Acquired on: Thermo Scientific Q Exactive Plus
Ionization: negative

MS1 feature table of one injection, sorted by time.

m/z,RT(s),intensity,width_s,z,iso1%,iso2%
467.3197,1082,3.4e5,3,1,39,-
497.2945,1082,3.3e5,3,1,30,-
132.9002,1082,3.0e5,3,-,-,-
493.3359,1082,2.7e5,4,1,40,-
309.1742,1082,2.6e5,3,-,-,-
536.3054,1082,2.5e5,4,1,35,-
163.8975,1082,2.1e5,3,-,-,-
509.2924,1082,2.0e5,5,1,22,-
256.9975,1082,2.0e5,3,-,-,-
270.9427,1082,1.9e5,4,-,-,-
321.2107,1082,1.9e5,3,-,-,-
119.9076,1082,1.9e5,3,-,-,-
491.3205,1082,1.8e5,4,-,-,-
337.2057,1082,1.7e5,4,-,-,-
495.2790,1082,1.4e5,4,1,32,-
150.8872,1082,1.3e5,2,-,-,-
495.3523,1082,1.1e5,4,-,-,-
100.9260,1082,1.0e5,6,-,-,-
287.0079,1082,1.0e5,4,-,-,-
924.6984,1082,8.6e4,4,1,84,-
374.9067,1083,1.1e6,2,-,-,-
442.8942,1083,8.3e5,2,-,-,-
287.9716,1083,7.8e5,3,-,-,-
151.9966,1083,7.0e5,3,-,-,-
355.9590,1083,6.7e5,3,-,-,-
187.9420,1083,6.4e5,10,-,-,-
170.9443,1083,5.8e5,3,-,-,-
308.9163,1083,5.5e5,2,-,-,-
240.9290,1083,4.7e5,2,-,-,-
345.9302,1083,4.3e5,4,-,-,-
423.9464,1083,4.0e5,4,-,-,-
794.5329,1083,3.9e5,4,1,43,-
301.6275,1083,3.8e5,2,-,-,-
333.9382,1083,3.6e5,4,-,-,-
141.9677,1083,3.3e5,4,-,-,-
413.9178,1083,3.3e5,5,-,-,-
112.9813,1083,3.0e5,5,-,-,-
297.1531,1083,3.0e5,4,-,-,-
108.0067,1083,2.9e5,4,-,-,-
232.9314,1083,2.9e5,11,1,25,-
401.9254,1083,2.6e5,4,-,-,-
601.2798,1083,2.6e5,3,-,-,-
493.2940,1083,2.2e5,4,1,27,-
220.9656,1083,1.9e5,8,-,-,-
172.9413,1083,1.7e5,3,-,-,-
229.9373,1083,1.5e5,9,-,-,-
760.5417,1083,1.5e5,4,1,33,-
812.5442,1083,1.4e5,3,-,-,-
549.2873,1083,1.4e5,5,-,-,-
906.6871,1083,1.3e5,4,1,52,-
762.5576,1083,1.2e5,4,1,47,-
572.3026,1083,1.2e5,6,-,-,-
333.1357,1083,1.2e5,3,-,-,-
289.8904,1083,1.1e5,2,-,-,-
433.3453,1083,9.6e4,5,-,-,-
714.5075,1083,8.9e4,4,-,-,-
716.5242,1083,8.7e4,3,-,-,-
547.2710,1083,8.6e4,4,-,-,-
721.5025,1083,8.5e4,3,-,-,-
136.8631,1084,9.5e5,4,-,-,-
367.9065,1084,8.9e5,3,-,-,-
155.8743,1084,8.9e5,2,-,-,-
533.2923,1084,7.1e5,4,1,29,-
393.8939,1084,4.7e5,2,-,-,-
491.9340,1084,3.4e5,3,-,-,-
325.9065,1084,3.3e5,3,-,-,-
339.9116,1084,2.8e5,2,-,-,-
559.9213,1084,2.2e5,3,-,-,-
599.3205,1084,2.1e5,5,-,-,-
810.5751,1084,2.1e5,3,1,50,-
824.5903,1084,2.0e5,4,1,37,-
469.9131,1084,2.0e5,4,-,-,-
537.9014,1084,1.7e5,3,-,-,-
137.0357,1084,1.7e5,4,-,-,-
128.9597,1084,1.6e5,2,-,-,-
627.9083,1084,1.5e5,3,-,-,-
467.2780,1084,1.5e5,4,-,-,-
129.9364,1084,1.4e5,5,-,-,-
270.2078,1084,1.0e5,17,-,-,-
605.8901,1084,9.7e4,3,-,-,-
113.0253,1084,8.8e4,4,-,-,-
146.9235,1085,8.8e5,6,-,-,-
362.8756,1085,3.2e5,4,1,28,-
483.2732,1085,1.5e5,6,-,-,-
173.9263,1086,2.9e5,7,-,-,-
90.9335,1086,2.7e5,4,-,-,-
338.8592,1086,1.4e5,15,-,-,-
621.4371,1086,1.3e5,6,1,35,-
340.8603,1086,1.2e5,4,-,-,-
524.2995,1086,1.1e5,6,-,-,-
342.8550,1086,9.6e4,3,-,-,-
126.8811,1086,6.5e5,5,-,-,-
170.8710,1086,6.3e5,5,-,-,-
128.8781,1086,4.0e5,5,-,-,-
172.8680,1086,3.8e5,5,-,-,-
180.8998,1086,3.0e5,11,-,-,-
390.8704,1086,2.5e5,6,1,30,-
136.9099,1086,1.2e5,10,-,-,-
170.8334,1086,1.2e5,4,-,-,-
182.8968,1086,9.7e4,12,-,-,-
168.8364,1086,8.5e4,4,-,-,-
215.8687,1087,8.5e5,6,-,-,-
209.8340,1087,7.4e5,4,-,-,-
201.8023,1087,6.5e5,2,-,-,-
125.8732,1087,5.8e5,5,-,-,-
217.8657,1087,5.4e5,6,-,-,-
244.8508,1087,5.3e5,3,-,-,-
246.8479,1087,5.1e5,3,-,-,-
92.9281,1087,4.4e5,3,-,-,-
127.8703,1087,3.6e5,5,-,-,-
158.8468,1087,3.2e5,3,-,-,-
257.8195,1087,2.3e5,3,-,-,-
136.8946,1087,2.2e5,3,-,-,-
161.8499,1087,2.1e5,3,-,-,-
163.8471,1087,2.1e5,3,-,-,-
165.8919,1087,1.9e5,10,-,-,-
221.9030,1087,1.9e5,3,-,-,-
153.8687,1087,1.4e5,2,-,-,-
182.9002,1087,1.3e5,3,-,-,-
203.8445,1087,1.2e5,3,-,-,-
169.8340,1087,1.0e5,3,-,-,-
127.8736,1087,9.2e4,2,-,-,-
219.8628,1087,9.0e4,6,-,-,-
255.8224,1088,2.2e5,3,-,-,-
248.8449,1088,1.4e5,3,-,-,-
254.8797,1089,2.0e5,9,-,-,-
256.8768,1089,1.3e5,9,-,-,-
167.8891,1089,1.2e5,8,-,-,-
146.9660,1089,9.2e5,3,-,-,-
187.8613,1089,5.2e5,6,1,4,59
141.8681,1089,8.8e4,8,-,-,-
129.9759,1090,2.6e5,43,-,-,-
101.9809,1091,3.2e5,12,-,-,-
197.9634,1091,1.4e5,12,-,-,-
168.9869,1091,1.6e5,19,-,-,-
206.9729,1092,3.3e5,21,-,-,-
197.8901,1092,1.4e5,14,-,-,-
225.8976,1094,2.6e5,15,-,-,-
146.9388,1094,8.2e5,16,1,2,-
117.9288,1094,3.6e5,24,1,7,-
102.9488,1094,1.7e5,19,-,-,-
114.9341,1094,1.5e5,25,-,-,-
185.9499,1094,1.2e5,13,-,-,-
264.9086,1094,9.6e4,15,-,-,-
212.9374,1094,9.6e4,18,-,-,-
217.9889,1095,9.0e4,18,-,-,-
336.8588,1095,9.0e4,11,-,-,-
178.9780,1098,3.8e5,31,-,-,-
89.0245,1104,7.0e5,19,-,-,-
146.9661,1107,9.3e5,10,-,-,-
89.0245,1107,6.7e5,3,-,-,-
111.0201,1110,1.0e5,117,-,-,-
146.9661,1111,9.6e5,4,-,-,-
146.9661,1115,9.5e5,10,-,-,-
146.9661,1129,8.1e5,13,-,-,-
112.9857,1139,8.9e5,17,-,-,-
116.9286,1145,5.3e5,32,-,-,-
89.0245,1153,8.4e5,4,-,-,-
91.0037,1153,1.3e5,73,-,-,-
88.9881,1160,1.4e5,14,-,-,-
146.9661,1163,4.4e5,4,-,-,-
89.0245,1163,8.4e5,2,-,-,-
146.9661,1168,4.2e5,3,-,-,-
91.0037,1168,1.4e5,18,-,-,-
146.9661,1169,4.0e5,14,-,-,-
88.9881,1170,2.7e5,13,-,-,-
91.0037,1174,1.3e5,6,-,-,-
116.9286,1177,3.7e5,5,-,-,-
89.0245,1177,8.7e5,7,-,-,-
88.9881,1180,3.2e5,7,-,-,-
146.9661,1185,3.2e5,4,-,-,-
89.0245,1188,8.1e5,3,-,-,-
89.0245,1189,8.6e5,9,-,-,-
88.9881,1195,4.1e5,13,-,-,-
89.0245,1197,8.8e5,3,-,-,-
